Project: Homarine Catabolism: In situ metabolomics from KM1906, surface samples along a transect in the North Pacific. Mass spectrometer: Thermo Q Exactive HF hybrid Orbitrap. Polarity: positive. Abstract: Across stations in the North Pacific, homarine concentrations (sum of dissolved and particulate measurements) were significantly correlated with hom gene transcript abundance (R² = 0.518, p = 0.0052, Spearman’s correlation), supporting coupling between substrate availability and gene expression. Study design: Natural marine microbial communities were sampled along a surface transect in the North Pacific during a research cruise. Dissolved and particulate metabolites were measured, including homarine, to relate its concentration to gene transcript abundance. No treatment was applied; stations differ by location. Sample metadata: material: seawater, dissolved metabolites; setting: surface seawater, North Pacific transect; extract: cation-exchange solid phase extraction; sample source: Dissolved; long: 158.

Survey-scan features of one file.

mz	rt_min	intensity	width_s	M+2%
359.205	5.97	1.8e4	29	-
170.118	5.97	1.7e4	7	-
381.385	5.97	1.7e4	20	-
447.348	5.99	1.5e4	6	-
126.055	6.00	3.5e4	13	-
108.045	6.00	2.2e4	19	-
84.058	6.02	2.6e4	8	-
198.185	6.02	2.1e4	83	-
275.175	6.02	1.7e4	5	-
311.149	6.02	1.7e4	9	-
128.107	6.02	1.7e4	24	-
134.064	6.04	2.4e4	18	-
428.276	6.04	2.0e4	34	-
218.212	6.04	1.9e4	72	-
136.112	6.04	1.8e4	7	-
216.160	6.04	1.6e4	9	-
156.102	6.04	1.6e4	9	-
297.042	6.05	1.9e4	6	-
394.353	6.05	1.6e4	25	-
384.146	6.07	1.5e4	14	-
425.267	6.08	1.7e4	25	-
709.516	6.10	2.1e4	20	-
322.910	6.10	1.7e4	19	-
552.872	6.10	1.7e4	20	-
340.268	6.13	7.3e4	96	-
125.091	6.13	5.9e4	110	-
399.395	6.13	2.6e4	16	-
141.984	6.13	2.6e4	35	-
340.349	6.13	2.2e4	24	-
467.120	6.13	2.1e4	64	-
227.201	6.13	1.8e4	33	-
245.981	6.13	1.7e4	18	-
367.332	6.13	1.6e4	8	-
166.086	6.14	2.7e4	32	-
399.891	6.14	2.4e4	9	-
493.328	6.14	2.0e4	26	-
275.176	6.14	1.9e4	15	-
258.280	6.14	1.5e4	9	-
120.081	6.16	2.2e4	11	-
170.154	6.16	1.6e4	19	-
84.058	6.17	2.6e4	12	-
89.060	6.17	1.8e4	51	-
194.998	6.17	1.8e4	26	-
663.455	6.17	1.6e4	7	-
65.027	6.19	1.7e4	6	-
183.149	6.19	1.6e4	42	-
230.248	6.21	6.7e4	99	-
173.130	6.21	2.7e4	25	-
60.058	6.21	1.9e4	49	-
167.107	6.21	1.8e4	55	-
214.984	6.21	1.8e4	51	-
234.134	6.21	1.5e4	34	-
202.180	6.22	3.1e4	15	-
230.175	6.22	1.6e4	41	-
107.086	6.22	1.6e4	14	-
210.029	6.24	1.7e4	39	-
352.047	6.25	2.3e4	32	-
438.380	6.25	1.7e4	71	-
153.091	6.25	1.6e4	12	-
188.948	6.27	1.5e4	20	-
127.125	6.28	2.4e4	30	-
371.327	6.28	1.9e4	50	-
288.113	6.28	1.7e4	44	-
175.140	6.28	1.7e4	27	-
126.055	6.30	2.4e4	8	-
188.092	6.30	2.1e4	52	-
382.130	6.30	1.7e4	4	-
275.278	6.30	1.6e4	30	-
280.165	6.30	1.6e4	9	-
191.128	6.30	1.5e4	19	-
437.346	6.31	1.8e4	26	-
170.118	6.31	1.7e4	24	-
197.129	6.31	1.7e4	15	-
216.067	6.31	1.6e4	8	-
521.359	6.33	1.8e4	19	-
160.023	6.33	1.6e4	6	-
180.952	6.35	3.0e4	22	-
164.035	6.35	2.8e4	19	-
314.147	6.35	2.7e4	71	-
258.930	6.35	2.6e4	20	-
181.986	6.35	2.1e4	22	-
334.311	6.36	2.1e4	39	-
306.181	6.38	1.7e4	47	-
104.037	6.38	1.5e4	16	-
262.144	6.39	2.4e4	33	-
123.117	6.39	1.5e4	15	-
225.937	6.42	2.0e4	24	-
113.060	6.42	1.7e4	30	-
401.888	6.42	1.5e4	8	-
316.285	6.44	2.0e4	41	-
213.114	6.45	2.5e4	44	-
124.112	6.45	1.8e4	7	-
149.014	6.47	1.7e4	21	-
391.961	6.49	1.5e4	17	-
206.140	6.52	4.0e4	200	-
302.306	6.52	2.2e4	33	-
137.046	6.53	4.6e4	29	-
197.129	6.53	1.5e4	14	-
146.081	6.55	1.6e4	10	-
262.238	6.56	1.7e4	19	-
180.102	6.56	1.6e4	34	-
425.267	6.56	1.6e4	25	-
311.149	6.56	1.5e4	9	-
85.052	6.58	4.5e4	13	-
219.048	6.58	3.5e4	21	-
97.051	6.58	2.5e4	13	-
150.128	6.58	1.9e4	14	-
188.948	6.58	1.7e4	25	-
196.081	6.58	1.6e4	22	-
101.080	6.58	1.5e4	23	-
96.056	6.59	6.1e4	9	-
369.135	6.59	5.1e4	16	-
120.056	6.59	5.0e4	11	-
123.056	6.59	3.9e4	24	-
69.045	6.59	3.8e4	32	-
106.066	6.59	3.2e4	12	-
226.054	6.59	3.2e4	22	-
144.081	6.59	3.0e4	13	-
84.057	6.59	2.9e4	27	-
143.082	6.59	1.9e4	28	-
169.123	6.59	1.9e4	83	-
122.072	6.59	1.8e4	8	-
172.133	6.59	1.7e4	36	-
111.081	6.59	1.5e4	8	-
96.045	6.61	5.4e4	25	-
107.061	6.61	4.3e4	14	-
84.058	6.61	3.4e4	32	-
148.035	6.61	2.2e4	39	-
258.280	6.61	1.9e4	27	-
125.082	6.61	1.9e4	28	-
178.108	6.61	1.9e4	35	-
114.067	6.61	1.7e4	31	-
241.004	6.61	1.6e4	26	-
225.033	6.63	6.2e4	20	-
75.094	6.63	2.4e4	103	-
230.917	6.63	2.1e4	42	-
142.086	6.63	2.1e4	33	-
216.067	6.63	2.0e4	38	-
105.034	6.63	1.5e4	36	-
313.996	6.64	5.8e4	42	-
261.121	6.64	5.6e4	151	-
445.165	6.64	1.8e4	9	-
212.165	6.64	1.7e4	45	-
222.113	6.64	1.5e4	36	-
216.033	6.66	3.9e4	20	-
136.062	6.66	2.6e4	63	-
137.107	6.66	2.5e4	34	-
124.040	6.66	2.4e4	17	-
188.032	6.66	1.9e4	37	-
228.123	6.66	1.8e4	25	-
199.049	6.66	1.7e4	60	-
382.878	6.66	1.7e4	19	-
122.060	6.66	1.7e4	7	-
133.097	6.67	3.6e4	23	-
109.076	6.67	2.6e4	75	-
128.107	6.67	1.8e4	15	-
82.066	6.67	1.5e4	43	-
211.108	6.69	5.2e4	47	-
148.039	6.69	3.0e4	29	-
322.910	6.69	2.2e4	42	-
227.268	6.69	2.0e4	20	-
251.223	6.69	1.9e4	28	-
209.013	6.69	1.9e4	53	-
198.113	6.69	1.8e4	43	-
356.881	6.69	1.8e4	25	-
170.118	6.70	2.0e4	30	-
432.239	6.70	1.8e4	17	-
136.076	6.70	1.7e4	12	-
156.102	6.70	1.6e4	36	-
447.348	6.70	1.6e4	22	-
126.092	6.70	1.5e4	37	-
166.050	6.72	4.6e4	41	-
181.015	6.72	2.2e4	47	-
391.961	6.72	2.0e4	13	-
460.270	6.72	1.6e4	44	-
256.166	6.73	3.2e4	79	-
98.061	6.73	1.9e4	20	-
268.155	6.73	1.6e4	13	-
399.891	6.75	2.0e4	13	-
339.088	6.75	1.6e4	26	-
123.092	6.75	1.5e4	9	-
84.081	6.76	2.2e4	35	-
141.066	6.78	3.1e4	34	-
155.107	6.78	2.1e4	41	-
493.328	6.78	1.7e4	30	-
78.956	6.80	1.9e4	57	-
149.014	6.80	1.5e4	14	-
144.102	6.81	4.7e4	28	-
170.154	6.81	1.9e4	45	-
316.189	6.83	1.7e4	52	-
306.181	6.83	1.5e4	11	-
142.080	6.84	3.6e4	4	-
60.058	6.84	2.1e4	9	-
128.071	6.84	1.7e4	58	-
113.071	6.86	3.0e4	38	-
183.161	6.86	2.9e4	59	-
239.095	6.86	2.3e4	20	-
297.042	6.86	1.9e4	13	-
132.066	6.86	1.6e4	12	-
231.134	6.87	4.2e4	33	-
